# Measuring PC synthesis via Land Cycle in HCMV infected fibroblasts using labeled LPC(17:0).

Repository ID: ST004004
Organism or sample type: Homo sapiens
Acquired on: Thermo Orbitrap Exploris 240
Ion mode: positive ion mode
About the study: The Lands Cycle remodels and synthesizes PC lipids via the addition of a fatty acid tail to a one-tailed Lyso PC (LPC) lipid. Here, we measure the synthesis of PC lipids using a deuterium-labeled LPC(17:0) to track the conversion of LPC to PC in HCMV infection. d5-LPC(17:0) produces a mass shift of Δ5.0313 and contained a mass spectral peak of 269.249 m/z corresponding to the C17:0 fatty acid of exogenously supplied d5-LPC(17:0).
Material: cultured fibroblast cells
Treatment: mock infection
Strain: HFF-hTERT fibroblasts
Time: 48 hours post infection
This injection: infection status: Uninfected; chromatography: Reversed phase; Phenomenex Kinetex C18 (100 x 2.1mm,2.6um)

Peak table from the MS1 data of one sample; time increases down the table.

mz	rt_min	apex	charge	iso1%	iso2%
791.5991	5.67	3.7e5	1	50	-
763.5650	5.67	3.7e5	-	-	-
750.5289	5.67	3.6e5	1	26	-
327.3256	5.67	3.4e5	-	-	-
424.3082	5.67	2.9e5	-	-	-
485.4359	5.67	2.5e5	-	-	-
299.2942	5.67	2.4e5	-	-	-
443.3890	5.67	2.3e5	-	-	-
768.5766	5.67	2.3e5	-	-	-
751.5726	5.67	2.0e5	2	117	-
832.2407	5.67	1.8e5	-	-	-
511.2551	5.67	1.8e5	-	-	-
468.3149	5.67	1.8e5	-	-	-
485.2720	5.67	1.8e5	-	-	-
420.3484	5.67	1.5e5	-	-	-
423.2677	5.67	1.3e5	-	-	-
355.0697	5.67	1.3e5	-	-	-
419.2618	5.67	1.1e5	-	-	-
415.3576	5.68	3.8e5	-	-	-
772.5906	5.68	3.4e5	-	-	-
811.7175	5.68	2.6e5	-	-	-
446.4202	5.68	2.6e5	-	-	-
809.6096	5.68	2.5e5	1	66	-
500.4479	5.68	2.4e5	-	-	-
634.4441	5.68	2.0e5	-	-	-
703.2140	5.68	1.5e5	-	-	-
719.5780	5.68	1.4e5	-	-	-
296.2946	5.68	1.0e5	-	-	-
310.3105	5.69	5.6e5	1	26	-
798.7184	5.69	2.2e5	1	61	-
399.3276	5.69	2.0e5	-	-	-
717.5541	5.69	1.6e5	1	40	-
816.6402	5.69	1.5e5	-	-	-
744.5170	5.69	1.2e5	-	-	-
533.2370	5.70	1.4e5	-	-	-
625.2368	5.70	1.2e5	-	-	-
466.2745	5.70	8.5e4	-	-	-
906.2581	5.71	8.7e4	-	-	-
298.3103	5.71	8.4e4	-	-	-
678.5858	5.71	7.1e4	-	-	-
210.1207	5.71	4.8e4	-	-	-
702.2135	5.72	1.6e5	-	-	-
780.5947	5.72	1.5e5	2	89	-
704.2122	5.72	1.0e5	-	-	-
722.5329	5.73	2.6e5	-	-	-
427.1725	5.73	9.5e4	-	-	-
772.6147	5.73	8.3e4	-	-	-
808.6510	5.73	7.8e4	-	-	-
682.5463	5.74	1.6e5	1	33	-
389.1976	5.74	1.0e5	-	-	-
1125.6881	5.74	8.2e4	-	-	-
483.3467	5.74	6.8e4	-	-	-
342.3368	5.74	6.8e4	-	-	-
407.2770	5.74	6.6e4	-	-	-
525.1724	5.74	5.6e4	-	-	-
402.3217	5.75	3.8e5	1	17	-
327.2269	5.75	1.2e5	-	-	-
321.2101	5.75	1.1e5	-	-	-
457.1850	5.75	7.0e4	-	-	-
486.4159	5.75	5.6e4	-	-	-
306.2768	5.76	1.5e5	-	-	-
810.1164	5.76	8.4e4	-	-	-
520.3631	5.76	7.4e4	-	-	-
728.5887	5.76	7.3e4	-	-	-
439.3572	5.76	6.5e4	-	-	-
411.3080	5.76	6.2e4	-	-	-
385.2952	5.76	5.0e4	-	-	-
490.4464	5.76	4.9e4	-	-	-
353.3026	5.77	6.4e5	1	20	-
622.4443	5.77	2.9e5	1	49	14
331.3207	5.77	2.5e5	1	31	-
711.5333	5.77	9.6e4	1	41	-
278.2454	5.77	7.9e4	-	-	-
764.5435	5.77	7.9e4	-	-	-
440.3587	5.77	6.8e4	-	-	-
502.4618	5.78	1.5e5	1	40	-
288.9219	5.78	1.1e5	-	-	-
818.5901	5.78	1.1e5	1	57	-
441.3546	5.78	1.1e5	-	-	-
394.3465	5.78	1.1e5	1	30	-
672.5049	5.78	4.8e4	-	-	-
749.5525	5.79	3.7e5	-	-	-
616.4631	5.79	2.5e5	1	23	-
494.3608	5.79	1.0e5	-	-	-
838.6360	5.79	7.6e4	2	86	-
795.5936	5.79	6.2e4	-	-	-
813.6002	5.79	6.2e4	1	63	-
268.2636	5.79	5.7e4	-	-	-
363.2528	5.79	5.0e4	-	-	-
638.5201	5.80	1.7e5	1	48	-
706.5020	5.80	1.1e5	1	62	-
684.5618	5.80	4.9e4	-	-	-
336.3262	5.83	1.3e5	1	27	-
551.3917	5.83	5.7e4	-	-	-
941.7611	5.84	4.1e5	1	54	18
240.2686	5.84	2.5e5	1	22	-
674.5049	5.84	2.1e5	1	34	-
325.3101	5.84	1.5e5	1	20	-
471.3842	5.84	1.2e5	2	74	-
355.3207	5.84	6.2e4	-	-	-
678.5069	5.84	6.2e4	-	-	-
546.4364	5.84	5.3e4	-	-	-
648.4601	5.85	3.1e5	1	44	9
417.2743	5.85	1.2e5	-	-	-
758.5328	5.85	1.1e5	-	-	-
496.4122	5.85	6.7e4	-	-	-
383.3158	5.86	9.4e4	-	-	-
395.3132	5.87	9.1e4	-	-	-
366.7771	5.88	7.5e4	-	-	-
732.5484	5.88	6.8e4	1	65	-
584.9423	5.88	5.4e4	2	95	-
746.5332	5.89	3.2e5	-	-	-
736.5490	5.89	3.0e5	1	41	-
594.4939	5.89	2.3e5	1	47	-
500.4054	5.89	1.8e5	2	47	-
999.8028	5.89	1.5e5	1	71	-
723.5366	5.89	9.9e4	-	-	-
326.3418	5.90	6.5e4	-	-	-
812.5803	5.91	5.3e4	-	-	-
596.5094	5.91	4.9e4	-	-	-
464.3733	5.92	5.3e5	1	25	-
435.3218	5.92	3.6e5	1	31	-
429.2403	5.92	2.6e5	-	-	-
722.5330	5.92	2.2e5	-	-	-
792.5744	5.92	1.4e5	1	54	-
436.3422	5.92	1.1e5	1	41	52
798.5884	5.93	3.3e5	1	78	-
1169.7146	5.93	2.9e5	1	72	38
747.5368	5.93	1.7e5	-	-	-
1191.6971	5.93	1.6e5	1	83	46
784.5238	5.93	1.4e5	1	43	54
783.5738	5.93	1.3e5	1	58	-
1057.8452	5.93	1.1e5	1	45	-
537.9389	5.93	7.8e4	-	-	-
554.4156	5.93	7.2e4	-	-	-
778.5584	5.93	6.9e4	1	59	-
751.6023	5.93	6.5e4	-	-	-
1107.8238	5.93	5.3e4	-	-	-
730.5009	5.93	4.8e4	-	-	-
720.5176	5.94	2.8e5	1	43	-
261.1485	5.94	2.0e5	1	20	-
529.4264	5.94	1.4e5	-	-	-
737.6251	5.94	1.4e5	1	60	-
636.4599	5.94	1.2e5	1	36	-
750.5997	5.94	7.0e4	-	-	-
693.5541	5.94	6.3e4	-	-	-
395.7981	5.94	6.3e4	-	-	-
680.5222	5.94	5.6e4	-	-	-
494.4112	5.95	5.5e5	1	15	-
259.1904	5.95	4.3e5	1	17	-
458.4205	5.95	2.9e5	1	30	-
430.3892	5.95	2.0e5	1	32	-
241.1798	5.95	1.4e5	-	-	-
388.3424	5.95	1.4e5	1	30	-
490.3892	5.95	1.4e5	1	39	-
462.2006	5.95	9.3e4	-	-	-
502.4617	5.95	9.2e4	-	-	-
422.3266	5.95	7.5e4	-	-	-
430.2435	5.95	7.0e4	-	-	-
759.5365	5.95	6.5e4	-	-	-
443.2898	5.95	6.3e4	-	-	-
363.1568	5.95	6.0e4	-	-	-
476.3945	5.95	6.0e4	-	-	-
210.1206	5.95	5.1e4	-	-	-
393.2981	5.96	4.2e5	1	31	-
401.3415	5.96	3.3e5	1	32	-
674.4759	5.96	2.6e5	1	50	13
345.3364	5.96	2.4e5	1	20	-
1356.7993	5.96	2.1e5	1	66	31
776.2324	5.96	2.0e5	1	73	46
1378.7812	5.96	1.8e5	1	80	-
508.1885	5.96	1.7e5	1	44	-
532.4027	5.96	1.4e5	-	-	-
773.5522	5.96	1.3e5	-	-	-
700.8858	5.96	1.2e5	-	-	-
1373.8271	5.96	1.2e5	1	85	-
796.5470	5.96	1.1e5	1	34	-
814.5978	5.96	1.1e5	-	-	-
383.3310	5.96	1.1e5	-	-	-
414.4306	5.96	1.0e5	-	-	-
540.9151	5.96	1.0e5	-	-	-
641.4910	5.96	9.0e4	1	43	-
742.4998	5.96	8.5e4	-	-	-
423.3238	5.96	8.0e4	-	-	-
566.9603	5.96	7.2e4	-	-	-
804.5751	5.96	7.1e4	-	-	-
444.4047	5.96	6.5e4	-	-	-
711.8765	5.96	6.1e4	-	-	-
757.5958	5.96	5.4e4	-	-	-
237.0794	5.96	5.3e4	-	-	-
437.3237	5.96	5.1e4	-	-	-
367.3183	5.97	4.3e5	1	28	-
781.6113	5.97	1.7e5	-	-	-
721.4870	5.97	1.1e5	-	-	-
369.3517	5.97	1.0e5	-	-	-
779.2310	5.97	7.6e4	-	-	-
1063.7991	5.97	7.1e4	-	-	-
580.4333	5.97	4.8e4	-	-	-
795.6668	5.98	3.4e5	1	51	13
550.4676	5.98	3.0e5	1	36	-
571.3968	5.98	2.3e5	1	46	-
716.5305	5.98	1.5e5	1	58	-
266.2843	5.98	1.4e5	-	-	-
691.4758	5.98	6.4e4	-	-	-
350.3418	5.99	1.4e5	-	-	-
812.5416	5.99	8.5e4	-	-	-
566.4414	5.99	7.9e4	-	-	-
564.4023	5.99	6.5e4	-	-	-
417.2743	5.99	6.0e4	-	-	-
1197.6831	6.00	2.7e5	1	67	26
1201.6981	6.00	1.4e5	1	32	-
1191.6639	6.00	1.3e5	1	82	-
1179.7203	6.00	7.9e4	1	66	-
760.6090	6.00	7.6e4	-	-	-
626.2345	6.00	7.0e4	-	-	-
1219.7093	6.00	5.5e4	1	64	-
1223.6810	6.00	4.9e4	-	-	-
599.3459	6.01	1.6e5	2	54	-
647.5123	6.01	1.1e5	1	46	-
610.3361	6.01	5.2e4	2	86	-
642.2102	6.01	5.0e4	-	-	-
662.4756	6.02	2.0e5	1	37	-
810.5410	6.02	1.7e5	1	57	-
752.5138	6.02	1.0e5	-	-	-
540.4262	6.02	9.9e4	-	-	-
750.5639	6.04	3.5e5	1	50	13
760.5489	6.04	3.0e5	1	46	-
489.3130	6.04	2.4e5	1	39	-
606.4494	6.04	2.3e5	1	44	-
764.5765	6.04	1.8e5	-	-	-
1019.7701	6.04	1.4e5	1	39	-
510.3892	6.04	8.9e4	2	88	-
829.4836	6.04	7.8e4	-	-	-
547.4725	6.04	7.4e4	-	-	-
824.5289	6.04	6.7e4	-	-	-
836.6819	6.04	5.5e4	-	-	-
853.7088	6.05	6.2e5	1	52	15
765.5818	6.05	1.4e5	1	30	-
1018.6285	6.05	1.1e5	1	57	-
488.4676	6.05	7.3e4	-	-	-
813.5445	6.05	6.7e4	-	-	-
782.6146	6.05	6.7e4	-	-	-
474.3789	6.05	5.2e4	-	-	-
755.4833	6.05	5.2e4	1	62	-
471.3466	6.05	5.2e4	-	-	-
809.6089	6.05	4.8e4	-	-	-
387.3471	6.06	3.7e5	1	28	-
254.2843	6.06	1.6e5	-	-	-
996.6466	6.06	1.5e5	1	52	-
404.3734	6.06	1.3e5	-	-	-
431.2899	6.06	5.9e4	-	-	-
430.3692	6.06	5.0e4	-	-	-
369.3363	6.07	4.2e5	1	25	-
772.5490	6.07	2.7e5	-	-	-
962.6772	6.07	1.8e5	1	58	-
967.6327	6.07	1.7e5	1	59	18
459.2007	6.07	1.4e5	-	-	-
429.3726	6.07	1.4e5	-	-	-
391.2135	6.07	1.4e5	-	-	-
751.6018	6.07	5.5e4	-	-	-
697.4661	6.07	5.1e4	-	-	-
358.3681	6.07	4.8e4	-	-	-
650.4755	6.08	5.9e5	1	43	-
321.3152	6.08	5.3e5	1	26	-
675.6763	6.08	4.4e5	1	57	-
303.3046	6.08	2.8e5	1	22	-
975.7452	6.08	1.9e5	1	51	-
616.4630	6.08	1.6e5	1	31	-
708.4895	6.08	1.5e5	1	38	-
383.2835	6.08	1.5e5	-	-	-
425.4465	6.08	1.4e5	1	37	-
397.4152	6.08	1.2e5	-	-	-
323.2256	6.08	1.2e5	-	-	-
329.2428	6.08	1.1e5	-	-	-
405.3000	6.08	1.0e5	-	-	-
488.3763	6.08	7.4e4	2	97	-
282.2792	6.08	7.1e4	-	-	-
386.2723	6.08	5.9e4	-	-	-
465.3552	6.08	5.1e4	-	-	-
820.6039	6.08	5.0e4	-	-	-
745.5218	6.08	4.8e4	-	-	-
911.7506	6.09	5.2e5	1	55	22
1178.7208	6.09	2.1e5	-	-	-
296.2948	6.09	9.1e4	-	-	-
884.5436	6.09	9.1e4	1	63	-
341.2363	6.09	8.3e4	-	-	-
523.2992	6.09	7.0e4	-	-	-
376.2976	6.09	4.9e4	-	-	-
1156.7379	6.10	2.4e5	1	27	-
385.3467	6.10	1.1e5	1	33	-
756.5163	6.10	1.1e5	-	-	-
787.5676	6.10	1.1e5	-	-	-
367.3361	6.10	7.4e4	-	-	-
632.4651	6.10	7.2e4	-	-	-
889.4990	6.10	5.1e4	-	-	-
506.4412	6.11	2.9e5	1	41	-
673.5280	6.11	2.6e5	1	37	-
770.5319	6.11	1.4e5	1	39	-
425.3392	6.11	1.1e5	-	-	-
824.5453	6.11	8.9e4	1	51	-
829.4989	6.11	7.7e4	-	-	-
527.1878	6.11	6.6e4	-	-	-
425.1742	6.11	6.0e4	-	-	-
822.6213	6.11	5.6e4	-	-	-
426.3426	6.12	7.0e4	-	-	-
836.5486	6.12	5.9e4	-	-	-
807.6262	6.12	5.1e4	-	-	-
541.4462	6.13	1.7e5	1	32	-
485.3999	6.13	1.1e5	2	69	-
1044.6448	6.13	5.4e4	-	-	-
802.5956	6.14	4.1e5	-	-	-
969.7923	6.14	3.7e5	1	49	22
931.7192	6.14	3.7e5	1	73	25
1189.7172	6.14	3.3e5	1	55	-
719.5698	6.14	2.9e5	1	48	-
795.6271	6.14	2.4e5	1	37	-
579.4022	6.14	2.4e5	1	37	-
700.4916	6.14	2.1e5	1	47	-
786.5643	6.14	1.7e5	-	-	-
798.5640	6.14	1.6e5	-	-	-
674.5050	6.14	1.5e5	1	49	-
817.5477	6.14	1.2e5	1	43	-
649.5278	6.14	1.2e5	1	58	-
585.4841	6.14	1.2e5	-	-	-
631.4155	6.14	9.0e4	-	-	-
640.5513	6.14	8.2e4	-	-	-
425.3770	6.14	6.7e4	-	-	-
953.7056	6.14	6.7e4	1	69	-
777.5502	6.14	6.3e4	1	71	-
776.5442	6.14	6.3e4	-	-	-
778.5234	6.14	5.8e4	-	-	-
800.5446	6.14	5.6e4	1	48	-
822.5637	6.14	5.4e4	-	-	-
396.3321	6.14	5.3e4	-	-	-
1167.7351	6.15	4.8e5	1	60	-
425.3626	6.15	3.2e5	1	29	-
688.4915	6.15	2.7e5	1	49	-
325.2737	6.15	9.6e4	-	-	-
781.4993	6.15	8.3e4	1	65	-
1211.6998	6.15	6.0e4	-	-	-
741.5517	6.15	5.8e4	-	-	-
598.9577	6.15	5.8e4	-	-	-
886.5551	6.15	5.8e4	-	-	-
793.4979	6.15	5.7e4	-	-	-
561.4851	6.16	1.0e5	1	45	-
998.6619	6.16	1.0e5	1	74	-
1022.6617	6.16	6.8e4	-	-	-
350.3419	6.16	6.6e4	-	-	-
612.5562	6.16	6.5e4	-	-	-
855.5004	6.16	5.3e4	-	-	-
769.4989	6.17	3.0e5	1	44	14
764.5439	6.17	2.0e5	1	62	12
698.4736	6.17	1.4e5	1	45	-
747.5145	6.17	1.2e5	1	55	-
843.4990	6.17	1.2e5	1	43	-
791.4815	6.17	1.1e5	1	44	-
288.9220	6.17	1.1e5	-	-	-
1020.6438	6.17	7.2e4	-	-	-
684.5773	6.17	6.9e4	-	-	-
424.2177	6.17	5.9e4	-	-	-
821.5175	6.17	5.5e4	-	-	-
859.4687	6.17	5.0e4	-	-	-
521.4394	6.18	3.7e5	1	16	-
506.4204	6.18	2.5e5	-	-	-
661.5280	6.18	2.3e5	1	31	-
779.5964	6.18	2.0e5	1	46	-
582.5455	6.18	2.0e5	1	53	-
355.0700	6.18	1.8e5	-	-	-
681.5231	6.18	1.6e5	1	44	-
1027.8343	6.18	1.4e5	1	89	-
514.4208	6.18	1.4e5	2	66	-
838.5416	6.18	1.1e5	-	-	-
839.5771	6.18	9.9e4	-	-	-
590.4330	6.18	8.7e4	-	-	-
691.5386	6.18	7.7e4	-	-	-
732.5497	6.18	6.7e4	-	-	-
797.5507	6.18	5.6e4	-	-	-
484.4725	6.18	5.4e4	-	-	-
729.5062	6.18	5.4e4	-	-	-
311.2581	6.18	5.2e4	-	-	-
610.4101	6.18	5.1e4	-	-	-
522.9341	6.18	5.1e4	-	-	-
789.5485	6.18	4.8e4	-	-	-
371.1013	6.19	2.9e5	1	26	15
887.6932	6.20	3.4e5	1	59	17
934.6399	6.21	1.1e5	1	72	-
507.4238	6.21	6.5e4	-	-	-
816.6101	6.21	6.1e4	-	-	-
1010.6622	6.21	5.7e4	-	-	-
411.3623	6.21	4.9e4	-	-	-
1227.7575	6.22	4.8e5	1	62	25
1249.7392	6.22	4.0e5	1	71	27
1244.7839	6.22	1.1e5	-	-	-
576.9450	6.22	7.3e4	2	61	-
543.4417	6.22	6.2e4	2	94	-
551.9554	6.22	6.0e4	-	-	-
812.5574	6.23	4.2e5	-	-	-
1169.7511	6.23	3.2e5	1	59	27
1191.7329	6.25	2.0e5	1	69	30
462.4152	6.25	1.1e5	-	-	-
